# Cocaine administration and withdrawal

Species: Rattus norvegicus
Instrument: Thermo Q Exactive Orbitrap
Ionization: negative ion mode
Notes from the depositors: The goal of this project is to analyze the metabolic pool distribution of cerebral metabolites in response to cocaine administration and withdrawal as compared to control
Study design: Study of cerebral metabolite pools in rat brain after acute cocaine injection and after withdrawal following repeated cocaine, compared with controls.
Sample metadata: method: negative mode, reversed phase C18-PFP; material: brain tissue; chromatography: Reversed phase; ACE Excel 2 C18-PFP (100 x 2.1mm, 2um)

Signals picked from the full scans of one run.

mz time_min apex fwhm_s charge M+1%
922.0 3.45 5.8e3 4 - -
634.5 3.46 2.9e4 2 1 19
596.6 3.46 2.8e4 2 - -
852.0 3.46 2.3e4 5 1 28
937.2 3.46 1.9e4 3 1 48
936.4 3.46 1.7e4 4 - -
994.2 3.46 1.4e4 4 1 83
925.6 3.46 1.3e4 2 1 46
982.5 3.46 1.2e4 3 - -
381.3 3.46 1.2e4 2 1 30
916.7 3.46 7.6e3 4 - -
924.6 3.46 6.8e3 2 - -
866.6 3.46 6.2e3 2 - -
129.1 3.46 6.2e3 3 - -
873.4 3.46 6.1e3 2 - -
989.9 3.46 5.8e3 4 - -
861.6 3.47 3.0e4 2 1 48
825.3 3.47 1.2e4 3 - -
906.7 3.47 8.3e3 3 - -
961.2 3.47 7.6e3 4 - -
824.7 3.48 1.6e4 3 - -
962.2 3.48 8.1e3 2 - -
659.7 3.48 6.4e3 3 1 27
791.9 3.48 1.7e4 4 1 31
386.3 3.48 1.1e4 2 1 27
853.2 3.48 6.2e3 5 - -
843.2 3.48 6.1e3 4 - -
961.5 3.48 5.6e3 4 - -
759.4 3.49 1.7e4 2 - -
708.6 3.49 1.6e4 1 - -
328.3 3.49 1.6e4 2 - -
907.8 3.49 1.3e4 2 1 57
431.3 3.49 7.0e3 2 - -
195.1 3.50 1.0e4 4 - -
802.1 3.50 1.0e4 3 - -
870.4 3.50 9.9e3 2 1 46
759.0 3.50 9.1e3 6 - -
323.2 3.50 8.4e3 3 - -
390.3 3.50 7.4e3 2 - -
639.0 3.51 9.9e3 2 - -
799.5 3.51 9.4e3 2 - -
239.0 3.51 6.2e3 4 - -
801.7 3.52 1.4e4 3 1 38
375.1 3.52 1.4e4 3 - -
798.9 3.52 1.3e4 3 - -
578.5 3.52 7.1e3 2 - -
679.6 3.53 3.7e4 2 1 17
708.5 3.53 2.0e4 2 1 28
619.2 3.53 2.0e4 2 - -
723.3 3.53 1.4e4 3 - -
872.7 3.53 1.2e4 5 - -
207.2 3.53 1.2e4 2 - -
415.2 3.53 7.6e3 2 1 45
873.0 3.54 1.5e4 4 - -
377.1 3.54 1.1e4 2 - -
141.1 3.54 5.6e3 3 - -
774.2 3.55 1.5e4 3 - -
360.0 3.55 6.9e3 2 - -
431.3 3.55 6.3e3 2 - -
375.0 3.57 1.3e4 2 1 26
748.1 3.58 3.1e4 2 - -
903.1 3.58 2.1e4 2 1 25
997.5 3.58 1.5e4 3 - -
755.6 3.58 1.1e4 3 - -
996.0 3.58 6.6e3 3 - -
875.8 3.58 6.1e3 5 1 54
892.3 3.59 1.6e4 3 - -
677.2 3.59 8.1e3 2 - -
638.8 3.60 3.3e4 3 - -
639.4 3.60 2.9e4 2 - -
487.3 3.60 2.1e4 2 1 41
527.1 3.60 1.7e4 2 1 46
625.4 3.60 1.1e4 2 1 37
512.4 3.60 9.7e3 2 - -
998.0 3.60 8.5e3 3 - -
489.5 3.60 7.3e3 2 1 41
473.4 3.60 6.7e3 2 - -
799.4 3.61 2.4e4 3 - -
929.5 3.61 6.4e3 3 - -
901.0 3.61 8.0e3 4 - -
457.3 3.61 7.9e3 2 - -
730.6 3.61 6.3e3 3 - -
885.8 3.62 1.8e4 3 - -
858.1 3.62 1.6e4 2 - -
901.8 3.62 1.1e4 2 - -
865.0 3.62 9.1e3 3 - -
868.6 3.62 8.4e3 2 1 34
885.5 3.63 7.0e3 4 - -
816.3 3.64 1.3e4 3 - -
984.0 3.64 8.8e3 5 - -
806.4 3.64 8.4e3 3 - -
794.7 3.65 3.2e4 3 1 35
428.3 3.65 1.4e4 4 1 34
805.8 3.65 1.1e4 3 - -
737.8 3.65 7.2e3 4 - -
243.2 3.65 1.2e4 4 - -
336.3 3.66 7.5e3 3 - -
942.6 3.66 6.9e3 3 1 63
898.4 3.67 2.2e4 3 - -
903.6 3.67 1.8e4 3 1 42
984.7 3.67 1.6e4 3 - -
916.4 3.67 1.5e4 5 1 28
956.4 3.67 1.1e4 4 1 70
828.2 3.67 9.6e3 2 1 18
926.7 3.67 7.3e3 4 - -
922.2 3.67 6.5e3 4 - -
195.1 3.67 5.8e3 4 - -
685.4 3.67 5.8e3 3 - -
915.7 3.68 2.3e4 4 1 26
898.7 3.68 1.9e4 3 - -
955.9 3.68 1.1e4 2 - -
679.8 3.68 7.5e3 4 - -
955.0 3.68 6.7e3 2 - -
143.1 3.69 1.6e4 3 1 14
944.9 3.69 8.0e3 4 1 51
669.3 3.69 7.1e3 2 1 35
405.2 3.70 1.9e4 4 1 31
197.1 3.70 8.3e3 3 - -
830.7 3.71 2.6e4 3 1 29
961.8 3.71 7.2e3 3 1 71
430.3 3.71 7.0e3 7 - -
486.4 3.71 6.9e3 3 - -
896.6 3.71 6.0e3 3 - -
682.3 3.71 1.2e4 3 1 18
853.9 3.71 8.0e3 3 - -
358.2 3.71 6.4e3 3 - -
853.2 3.72 2.5e4 3 1 11
881.3 3.72 2.5e4 5 - -
705.1 3.72 2.3e4 3 - -
362.1 3.74 9.1e3 3 - -
283.2 3.74 8.7e3 2 1 29
128.1 3.74 7.2e3 2 - -
589.3 3.74 6.6e3 2 - -
806.1 3.75 2.4e4 2 1 10
905.2 3.75 1.2e4 3 1 45
241.1 3.75 1.8e4 2 1 27
997.7 3.75 1.6e4 4 1 84
755.0 3.75 7.2e3 2 1 60
751.7 3.76 1.4e4 3 - -
956.7 3.76 8.6e3 3 1 70
601.0 3.76 5.8e3 2 - -
641.8 3.77 1.5e4 3 - -
820.5 3.77 9.9e3 2 1 61
487.2 3.77 6.7e3 4 - -
802.2 3.78 2.3e4 3 1 14
802.5 3.79 2.0e4 3 - -
973.7 3.79 1.9e4 3 1 25
664.6 3.79 1.5e4 2 - -
430.4 3.79 9.9e3 3 - -
969.3 3.79 8.3e3 4 1 78
198.1 3.79 6.1e3 3 - -
831.5 3.80 2.3e4 3 - -
226.7 3.80 9.3e3 2 - -
974.2 3.80 8.6e3 5 1 28
780.1 3.81 2.6e4 3 - -
984.4 3.81 7.7e3 4 - -
789.4 3.81 6.4e3 3 1 62
614.9 3.81 2.2e4 3 1 10
457.2 3.82 3.2e4 2 1 36
936.4 3.82 7.1e3 2 - -
770.6 3.82 6.4e3 4 - -
820.0 3.82 6.2e3 5 - -
281.2 3.83 1.5e4 4 - -
771.0 3.83 5.9e3 3 - -
439.3 3.83 5.7e3 5 1 47
887.7 3.84 2.9e4 2 1 46
532.5 3.84 1.1e4 4 1 16
494.2 3.85 1.2e4 2 1 22
698.3 3.85 9.0e3 2 1 39
249.1 3.85 7.3e3 2 - -
683.0 3.85 6.3e3 4 1 25
364.2 3.86 1.9e4 2 1 26
988.1 3.86 1.8e4 4 - -
601.4 3.86 8.7e3 2 1 57
729.3 3.86 8.2e3 4 - -
809.4 3.86 7.2e3 3 - -
998.8 3.86 1.5e4 5 1 51
708.1 3.86 1.3e4 2 - -
944.6 3.86 7.4e3 3 - -
317.2 3.86 7.3e3 2 - -
363.2 3.86 7.0e3 2 - -
808.5 3.86 5.7e3 2 - -
346.2 3.87 1.4e4 2 1 23
749.6 3.87 1.0e4 3 - -
570.3 3.87 5.5e3 1 1 52
477.4 3.88 3.0e4 2 1 31
749.1 3.88 2.5e4 3 - -
860.5 3.88 1.2e4 5 - -
599.1 3.88 1.0e4 2 - -
499.3 3.88 8.6e3 2 1 39
745.3 3.88 8.1e3 2 - -
813.8 3.88 6.9e3 3 - -
744.6 3.89 1.3e4 2 - -
430.3 3.89 8.3e3 3 - -
411.2 3.90 9.8e3 2 - -
650.4 3.90 9.1e3 3 1 33
493.2 3.90 6.6e3 2 - -
796.2 3.90 3.1e4 4 - -
636.3 3.90 1.9e4 2 - -
250.6 3.91 1.0e4 4 - -
150.0 3.91 7.1e3 2 - -
648.3 3.92 1.8e4 3 - -
809.6 3.92 1.1e4 3 - -
373.3 3.92 7.0e3 2 - -
853.6 3.93 6.7e3 3 - -
483.3 3.93 6.5e3 2 1 30
228.3 3.93 6.2e3 3 - -
518.1 3.93 6.0e3 2 1 38
436.3 3.94 6.6e3 2 - -
992.5 3.94 5.9e3 4 - -
852.8 3.95 6.9e3 4 - -
680.2 3.95 1.1e4 3 - -
411.3 3.95 1.1e4 3 1 36
637.2 3.95 7.0e3 3 - -
787.3 3.96 3.0e4 3 1 13
980.8 3.96 2.7e4 2 1 47
629.7 3.96 2.0e4 4 - -
265.0 3.96 2.0e4 2 1 17
731.1 3.96 1.7e4 3 - -
669.4 3.96 1.1e4 3 - -
636.9 3.96 8.9e3 2 - -
224.2 3.96 6.5e3 2 - -
834.5 3.97 2.6e4 4 1 15
669.6 3.97 1.9e4 4 - -
975.0 3.97 1.2e4 3 1 33
584.5 3.97 6.8e3 2 - -
834.1 3.98 2.6e4 3 1 14
838.1 3.98 2.5e4 3 1 21
274.1 3.98 1.8e4 2 1 20
242.2 3.98 1.3e4 2 1 24
974.6 3.98 7.3e3 4 - -
907.4 3.99 2.4e4 3 - -
896.0 3.99 9.3e3 2 - -
896.9 3.99 9.1e3 2 1 44
783.4 3.99 6.6e3 4 - -
444.3 4.00 1.3e4 3 1 45
298.3 4.00 1.1e4 2 - -
862.9 4.00 1.7e4 3 1 34
802.7 4.00 6.6e3 1 - -
850.3 4.01 1.7e4 2 1 19
647.0 4.01 1.0e4 3 - -
350.3 4.01 8.0e3 3 1 32
282.2 4.02 5.8e3 3 - -
697.8 4.03 3.8e4 2 - -
883.5 4.03 2.3e4 3 1 50
766.4 4.03 1.3e4 2 - -
974.1 4.03 1.1e4 3 - -
791.4 4.03 9.3e3 2 - -
730.2 4.03 7.5e3 2 - -
575.0 4.03 5.8e3 2 - -
931.1 4.04 3.6e4 2 1 8
795.0 4.04 7.8e3 3 - -
332.1 4.05 2.2e4 2 1 18
987.3 4.05 7.6e3 2 1 59
442.3 4.05 1.2e4 2 - -
831.6 4.05 9.3e3 2 1 28
676.1 4.05 7.3e3 3 - -
777.4 4.05 6.3e3 3 - -
574.4 4.05 6.1e3 4 - -
215.2 4.05 5.7e3 2 - -
470.3 4.05 5.7e3 2 - -
776.7 4.06 2.5e4 3 1 14
253.1 4.06 9.7e3 3 - -
456.3 4.06 6.5e3 4 1 40
469.4 4.06 5.9e3 5 - -
317.1 4.06 5.7e3 2 - -
845.4 4.07 2.2e4 3 1 15
355.1 4.07 1.2e4 2 - -
227.3 4.07 6.7e3 3 - -
155.2 4.08 1.2e4 2 - -
662.1 4.08 7.7e3 4 - -
413.3 4.08 6.2e3 3 - -
408.3 4.08 5.9e3 2 - -
410.2 4.08 3.8e4 2 1 19
271.2 4.09 1.6e4 2 1 21
145.1 4.09 9.9e3 8 - -
614.9 4.09 8.0e3 3 - -
637.2 4.09 6.6e3 3 - -
986.4 4.09 6.0e3 3 - -
531.3 4.10 3.0e4 3 1 34
593.0 4.10 8.0e3 3 - -
321.2 4.11 9.9e3 2 1 23
525.2 4.11 6.0e3 2 1 39
444.3 4.12 3.2e4 2 - -
274.1 4.12 3.1e4 2 1 23
143.1 4.12 2.1e4 2 - -
762.0 4.12 8.8e3 2 1 57
628.9 4.12 8.0e3 3 - -
340.3 4.12 6.0e3 2 - -
879.7 4.12 1.2e4 2 - -
880.4 4.12 6.6e3 3 - -
793.0 4.12 6.5e3 1 1 35
767.4 4.12 5.5e3 3 - -
679.8 4.13 3.4e4 2 - -
838.8 4.13 3.2e4 3 1 34
594.3 4.13 3.2e4 2 1 28
296.7 4.13 2.6e4 1 - -
819.4 4.13 2.5e4 2 1 47
141.1 4.13 1.3e4 2 - -
442.3 4.13 7.0e3 3 - -
655.6 4.13 6.2e3 2 1 25
616.4 4.13 5.9e3 2 1 46
305.3 4.13 5.8e3 2 1 32
695.9 4.14 1.8e4 2 1 19
294.1 4.14 6.6e3 2 - -
127.0 4.15 6.7e3 2 - -
949.9 4.16 6.2e3 2 - -
763.4 4.16 6.0e3 2 - -
907.1 4.16 5.7e3 3 - -
466.3 4.17 1.3e4 2 1 27
250.7 4.18 1.1e4 6 - -
589.3 4.18 8.9e3 3 1 36
502.3 4.18 7.0e3 2 1 46
314.3 4.18 6.6e3 4 - -
791.2 4.19 1.1e4 2 - -
484.3 4.19 6.0e3 3 1 45
471.4 4.20 3.8e4 3 1 29
257.2 4.20 9.7e3 2 1 26
235.3 4.20 6.4e3 3 - -
493.4 4.21 8.2e3 3 1 47
338.3 4.21 6.0e3 4 - -
446.3 4.22 3.8e4 2 1 31
871.7 4.22 2.2e4 2 - -
468.4 4.22 9.2e3 2 - -
872.3 4.23 2.2e4 3 - -
653.6 4.23 9.8e3 3 1 44
307.2 4.23 7.4e3 2 - -
297.2 4.23 6.4e3 2 - -
414.3 4.24 3.8e4 3 1 24
206.7 4.24 6.6e3 4 - -
224.2 4.24 5.7e3 2 - -
436.3 4.24 7.6e3 3 - -
998.7 4.24 5.7e3 2 - -
413.3 4.25 1.2e4 3 - -
720.0 4.25 1.1e4 3 - -
401.3 4.25 6.7e3 3 - -
602.8 4.26 2.0e4 2 - -
281.1 4.28 3.1e4 2 1 21
431.3 4.28 8.3e3 3 - -
432.4 4.28 5.9e3 2 - -
357.3 4.28 9.6e3 3 1 36
549.4 4.30 3.9e4 2 1 37
571.4 4.30 8.4e3 2 1 31
274.2 4.30 7.5e3 2 - -
347.2 4.31 1.2e4 2 - -
329.3 4.31 5.6e3 3 - -
471.4 4.31 1.4e4 2 1 45
299.1 4.31 9.9e3 2 1 19
484.3 4.31 8.1e3 2 - -
502.2 4.31 5.5e3 4 - -
404.4 4.32 9.2e3 2 1 36
487.3 4.33 1.3e4 3 1 45
314.1 4.33 9.5e3 2 - -
914.3 4.33 8.6e3 2 - -
414.3 4.34 1.2e4 3 - -
397.2 4.34 9.0e3 2 1 29
914.9 4.34 8.2e3 2 1 30
411.3 4.34 6.4e3 6 - -
336.2 4.34 6.4e3 2 - -
423.3 4.35 3.3e4 3 1 24
445.3 4.35 1.2e4 3 - -
211.2 4.35 9.7e3 3 - -
467.3 4.35 7.4e3 3 - -
252.1 4.36 1.4e4 3 - -
227.2 4.36 1.0e4 5 - -
351.2 4.36 9.7e3 3 1 29
345.2 4.36 6.8e3 2 - -
226.2 4.37 2.4e4 2 - -
410.3 4.37 2.0e4 4 - -
242.2 4.37 1.3e4 2 - -
342.2 4.37 7.7e3 3 - -
846.8 4.37 7.5e3 5 - -
329.2 4.37 6.0e3 3 - -
254.2 4.37 5.8e3 4 - -
206.2 4.38 1.2e4 2 - -
229.1 4.39 2.6e4 2 1 13
283.3 4.39 2.1e4 2 - -
250.4 4.39 5.6e3 5 - -
307.2 4.40 3.0e4 2 1 28
413.2 4.40 1.3e4 2 - -
496.7 4.40 9.2e3 1 - -
391.1 4.40 9.0e3 2 1 41
331.3 4.41 2.2e4 2 1 23
347.2 4.41 7.1e3 3 - -
346.0 4.42 1.8e4 2 - -
297.3 4.42 1.5e4 2 1 26
350.3 4.42 6.5e3 3 - -
955.2 4.43 1.2e4 3 - -
311.3 4.43 7.7e3 2 - -
971.0 4.43 6.3e3 5 - -
188.1 4.44 2.1e4 2 - -
189.1 4.44 9.6e3 2 - -
187.1 4.45 3.4e4 2 - -
304.2 4.45 1.1e4 2 1 29
493.3 4.46 3.5e4 2 1 30
235.3 4.46 3.0e4 2 - -
466.3 4.46 9.5e3 2 - -
239.1 4.46 7.8e3 3 - -
154.1 4.46 6.5e3 2 - -
354.2 4.48 6.5e3 2 - -
